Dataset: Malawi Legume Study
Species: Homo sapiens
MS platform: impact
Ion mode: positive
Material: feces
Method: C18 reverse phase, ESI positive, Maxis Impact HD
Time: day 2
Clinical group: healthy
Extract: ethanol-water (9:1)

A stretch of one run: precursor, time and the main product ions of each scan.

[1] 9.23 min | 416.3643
MZ | height
---: | ---:
95.092 | 8
108.060 | 5
110.088 | 4
115.032 | 5
150.067 | 4
151.079 | 100
152.084 | 6
160.120 | 5
160.927 | 4
163.080 | 4
163.116 | 4
164.086 | 5
177.065 | 4
177.094 | 14
178.102 | 4
190.094 | 5
191.107 | 20
213.122 | 4
262.204 | 5
285.048 | 4
296.310 | 4
307.219 | 4
315.064 | 4
363.176 | 4
366.317 | 6
366.418 | 6
378.402 | 5
384.330 | 6
396.363 | 5
396.420 | 36
397.426 | 21
398.416 | 8
399.314 | 4
414.343 | 7
414.432 | 54
416.367 | 79

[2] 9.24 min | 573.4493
MZ | height
---: | ---:
111.084 | 2
136.122 | 2
181.161 | 2
199.084 | 2
201.080 | 2
222.082 | 2
245.242 | 2
250.261 | 2
263.161 | 13
264.168 | 2
265.269 | 5
266.272 | 2
277.213 | 2
294.301 | 2
300.270 | 2
317.209 | 7
318.204 | 2
319.220 | 3
320.225 | 2
347.268 | 4
378.343 | 2
401.342 | 2
452.461 | 3
462.434 | 2
515.376 | 2
528.359 | 2
535.450 | 3
537.455 | 2
555.086 | 2
556.495 | 3
570.468 | 3
570.531 | 5
571.267 | 2
571.435 | 4
571.538 | 2
573.446 | 100

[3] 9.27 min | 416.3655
MZ | height
---: | ---:
95.090 | 1
98.104 | 1
122.076 | 4
123.081 | 3
124.090 | 3
135.088 | 2
137.063 | 4
137.117 | 1
138.072 | 3
149.100 | 2
150.072 | 12
151.079 | 65
152.083 | 10
153.089 | 2
164.085 | 5
165.089 | 1
173.100 | 2
176.090 | 3
177.094 | 6
179.102 | 2
179.157 | 1
190.115 | 1
191.109 | 8
205.126 | 2
206.126 | 2
219.140 | 2
366.409 | 3
367.413 | 3
377.336 | 1
378.398 | 1
396.419 | 12
397.351 | 1
397.420 | 6
414.340 | 8
414.432 | 26
416.365 | 100

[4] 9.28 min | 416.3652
MZ | height
---: | ---:
81.077 | 6
95.090 | 5
102.908 | 5
109.105 | 5
110.107 | 4
115.056 | 4
123.087 | 12
125.138 | 5
137.064 | 4
150.072 | 16
151.078 | 99
152.083 | 10
153.082 | 6
154.094 | 4
175.160 | 6
186.098 | 5
191.109 | 26
202.161 | 4
220.223 | 5
261.191 | 4
296.328 | 5
297.333 | 6
306.189 | 4
310.283 | 4
338.393 | 4
352.389 | 6
359.714 | 9
366.414 | 5
371.288 | 4
379.417 | 6
396.424 | 50
397.427 | 13
414.233 | 4
414.343 | 20
414.429 | 65
416.367 | 100

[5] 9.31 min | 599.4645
MZ | height
---: | ---:
110.066 | 2
125.998 | 2
144.050 | 2
158.997 | 2
235.137 | 3
266.285 | 2
283.280 | 2
287.154 | 2
287.234 | 2
291.194 | 3
293.172 | 2
296.260 | 2
299.144 | 2
317.154 | 3
317.216 | 8
319.227 | 3
322.226 | 2
323.196 | 6
325.207 | 4
335.275 | 2
343.220 | 3
360.172 | 2
400.322 | 2
441.436 | 2
477.709 | 2
478.253 | 2
499.382 | 3
532.497 | 3
533.411 | 4
578.837 | 2
582.504 | 3
583.485 | 2
597.318 | 2
597.433 | 3
597.488 | 3
599.462 | 100

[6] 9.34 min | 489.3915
MZ | height
---: | ---:
90.982 | 6
126.070 | 8
135.061 | 5
166.093 | 4
213.014 | 7
226.088 | 8
226.952 | 6
231.001 | 8
235.191 | 7
236.235 | 7
305.286 | 8
317.240 | 7
321.243 | 5
347.351 | 5
352.807 | 4
353.384 | 6
363.309 | 6
391.214 | 5
397.005 | 4
413.342 | 5
415.295 | 5
417.388 | 8
421.232 | 9
442.362 | 10
443.412 | 5
444.390 | 6
446.263 | 6
456.368 | 6
458.481 | 5
470.367 | 9
471.363 | 5
486.380 | 5
486.421 | 6
487.362 | 34
487.435 | 8
489.389 | 100

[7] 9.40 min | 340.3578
MZ | height
---: | ---:
84.086 | 3
95.090 | 5
99.090 | 3
156.111 | 3
213.093 | 2
218.100 | 3
253.087 | 2
256.133 | 3
264.243 | 2
282.290 | 4
288.093 | 3
322.335 | 3
338.106 | 11
338.663 | 3
340.359 | 100

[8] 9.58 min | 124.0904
MZ | height
---: | ---:
83.064 | 2
84.049 | 1
124.091 | 100

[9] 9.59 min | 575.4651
MZ | height
---: | ---:
121.104 | 1
147.119 | 1
165.085 | 1
266.289 | 1
271.196 | 1
278.285 | 1
279.234 | 1
279.286 | 1
282.283 | 1
293.296 | 1
299.192 | 1
305.243 | 2
309.278 | 1
326.203 | 1
345.250 | 1
347.257 | 14
348.260 | 6
349.269 | 7
350.280 | 1
359.325 | 1
387.280 | 1
430.953 | 1
487.814 | 1
517.824 | 1
539.482 | 1
540.523 | 1
557.512 | 1
558.533 | 1
559.469 | 1
559.529 | 1
573.125 | 1
573.351 | 1
573.449 | 3
573.541 | 1
575.466 | 100

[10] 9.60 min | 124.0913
MZ | height
---: | ---:
83.065 | 2
84.060 | 1
105.050 | 2
124.091 | 100

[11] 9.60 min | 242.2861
MZ | height
---: | ---:
85.102 | 3
111.072 | 4
172.105 | 6
197.065 | 4
242.289 | 100

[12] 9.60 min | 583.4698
MZ | height
---: | ---:
81.072 | 3
83.091 | 4
97.107 | 5
121.106 | 3
133.112 | 3
188.068 | 3
195.034 | 3
221.148 | 3
235.221 | 4
245.226 | 4
262.251 | 6
263.239 | 12
264.242 | 3
264.269 | 4
281.245 | 4
285.951 | 3
299.138 | 8
299.257 | 7
303.233 | 4
309.281 | 8
310.308 | 4
325.213 | 3
327.305 | 5
339.187 | 3
425.433 | 3
477.004 | 3
513.262 | 3
513.424 | 4
562.522 | 3
580.433 | 7
580.509 | 4
580.589 | 3
581.284 | 3
581.409 | 6
581.463 | 5
583.466 | 100
